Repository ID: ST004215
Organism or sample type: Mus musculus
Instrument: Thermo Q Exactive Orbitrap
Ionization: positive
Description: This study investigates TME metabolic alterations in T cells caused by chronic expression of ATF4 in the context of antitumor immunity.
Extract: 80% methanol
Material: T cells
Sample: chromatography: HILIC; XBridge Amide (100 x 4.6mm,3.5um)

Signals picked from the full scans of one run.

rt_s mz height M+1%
409 503.050 7.7e4 -
409 604.064 7.2e4 -
409 662.059 6.4e4 -
409 419.552 6.0e4 -
409 450.047 5.8e4 -
409 213.066 5.1e4 -
409 197.092 5.0e4 -
409 79.671 4.1e4 -
409 420.550 4.0e4 -
409 656.068 3.7e4 -
409 715.126 3.6e4 -
409 549.064 3.6e4 -
409 213.087 3.4e4 -
409 711.132 3.2e4 -
409 328.223 3.2e4 -
409 118.050 2.7e4 -
409 218.121 2.6e4 -
409 197.973 2.6e4 -
409 192.102 2.5e4 -
409 611.050 2.3e4 -
409 232.043 2.3e4 -
409 312.191 2.2e4 -
409 553.557 2.0e4 -
409 152.057 2.0e4 -
409 273.181 1.9e4 -
410 173.128 4.0e5 -
410 340.047 3.7e5 -
410 721.053 3.1e5 6
410 181.037 2.6e5 -
410 79.229 1.9e5 -
410 873.072 1.7e5 -
410 79.007 1.6e5 -
410 501.054 1.5e5 -
410 79.450 1.5e5 -
410 550.063 1.1e5 -
410 819.071 1.1e5 -
410 821.069 1.0e5 -
410 660.062 9.4e4 -
410 79.449 8.7e4 -
410 735.992 8.5e4 -
410 251.128 7.7e4 -
410 823.065 7.7e4 -
410 79.672 7.5e4 -
410 113.034 6.8e4 -
410 78.785 6.7e4 -
410 211.107 6.4e4 -
410 183.076 5.8e4 -
410 495.062 4.9e4 -
410 395.047 4.9e4 -
410 730.000 4.6e4 -
410 713.115 3.8e4 -
410 417.554 3.4e4 -
410 243.170 3.2e4 -
410 138.055 2.7e4 -
410 324.191 2.6e4 -
410 259.165 2.6e4 -
410 223.144 2.5e4 -
410 230.046 2.3e4 -
410 194.081 1.8e4 -
412 338.050 4.8e5 -
412 144.065 3.0e5 7
412 552.060 2.8e5 -
412 336.053 2.3e5 -
412 553.059 2.2e5 -
412 285.047 1.8e5 -
412 551.061 1.8e5 -
412 448.050 1.6e5 -
412 342.044 1.6e5 -
412 497.059 1.5e5 -
412 555.054 1.3e5 -
412 876.068 1.3e5 -
412 287.044 1.2e5 -
412 283.050 1.1e5 -
412 79.005 9.3e4 -
412 393.050 9.1e4 -
412 230.158 8.5e4 -
412 817.074 7.4e4 -
412 225.123 7.1e4 -
412 447.051 6.0e4 -
412 271.165 5.8e4 -
412 870.077 5.6e4 -
412 215.102 5.1e4 -
412 339.048 5.0e4 -
412 389.056 4.8e4 -
412 241.154 4.2e4 -
412 208.064 3.9e4 -
412 825.061 3.9e4 -
412 815.077 3.7e4 -
412 78.783 3.6e4 -
412 326.207 2.5e4 -
412 161.107 2.5e4 -
412 714.562 2.5e4 -
412 712.565 2.5e4 -
412 874.568 2.3e4 -
412 260.160 1.9e4 -
412 246.145 1.9e4 -
414 171.076 2.9e5 10
414 229.118 1.3e5 -
414 243.134 1.3e5 -
414 227.102 1.1e5 -
414 257.149 1.0e5 -
414 207.113 9.9e4 -
414 158.081 8.9e4 -
414 231.134 8.2e4 -
414 219.134 6.8e4 -
414 263.139 6.3e4 -
414 217.118 6.1e4 -
414 164.045 6.1e4 -
414 257.186 5.2e4 -
414 201.123 5.1e4 -
414 167.037 4.1e4 -
414 191.102 4.0e4 -
414 245.149 3.9e4 -
414 314.207 3.9e4 -
414 718.020 3.8e4 -
414 239.139 3.3e4 -
414 169.061 3.2e4 -
414 188.092 3.1e4 -
414 91.966 3.1e4 -
414 205.118 3.1e4 -
414 208.097 3.0e4 -
414 159.076 2.9e4 -
414 189.087 2.9e4 -
414 270.145 2.9e4 -
414 223.108 2.8e4 -
414 337.051 2.7e4 -
414 199.970 2.6e4 -
414 240.134 2.6e4 -
414 216.142 2.2e4 -
414 269.128 2.1e4 -
415 203.139 2.1e5 13
415 161.092 1.2e5 -
415 185.092 9.2e4 -
415 178.061 8.6e4 -
415 201.087 7.0e4 -
415 220.108 6.1e4 -
415 227.081 5.6e4 -
415 261.123 4.2e4 -
415 146.027 4.2e4 -
415 286.176 3.8e4 -
415 133.060 3.4e4 -
415 206.092 3.3e4 -
415 241.118 2.7e4 -
415 154.050 2.1e4 -
417 124.039 2.6e5 8
417 147.055 1.9e4 -
419 189.123 2.8e5 -
419 233.149 5.4e4 -
419 144.982 4.9e4 -
419 253.227 4.3e4 -
419 146.980 2.6e4 -
419 178.053 2.6e4 -
419 184.097 2.3e4 -
419 200.007 1.9e4 -
421 246.170 1.8e5 -
421 134.027 9.8e4 -
421 174.112 9.3e4 -
421 178.134 7.1e4 -
421 141.999 6.6e4 -
421 358.206 3.9e4 -
421 162.112 3.8e4 -
421 174.055 1.9e4 -
422 132.119 6.2e4 -
422 83.063 3.2e4 -
424 132.097 2.5e5 -
424 112.050 6.4e4 -
424 176.164 5.1e4 -
424 228.097 3.8e4 -
424 216.123 2.8e4 -
424 358.301 2.6e4 -
424 163.112 2.0e4 -
424 102.066 1.9e4 -
424 121.039 1.8e4 -
426 216.098 2.4e5 -
426 314.180 7.4e4 -
426 160.097 6.8e4 -
426 142.086 2.4e4 -
426 298.096 2.1e4 -
427 434.312 3.6e5 -
427 178.122 1.5e5 -
427 203.102 1.3e5 -
427 185.128 1.1e5 -
427 137.046 1.0e5 -
427 391.072 9.4e4 -
427 269.088 9.2e4 -
427 237.196 6.1e4 -
427 219.080 6.0e4 -
427 247.166 4.9e4 -
427 319.135 4.7e4 -
427 404.206 4.5e4 -
427 228.195 4.2e4 -
427 115.123 4.0e4 -
427 195.977 3.9e4 -
427 209.128 3.7e4 -
427 449.348 3.7e4 -
427 160.133 3.7e4 -
427 180.077 3.3e4 -
427 307.043 2.8e4 -
427 168.077 2.8e4 -
427 184.133 2.7e4 -
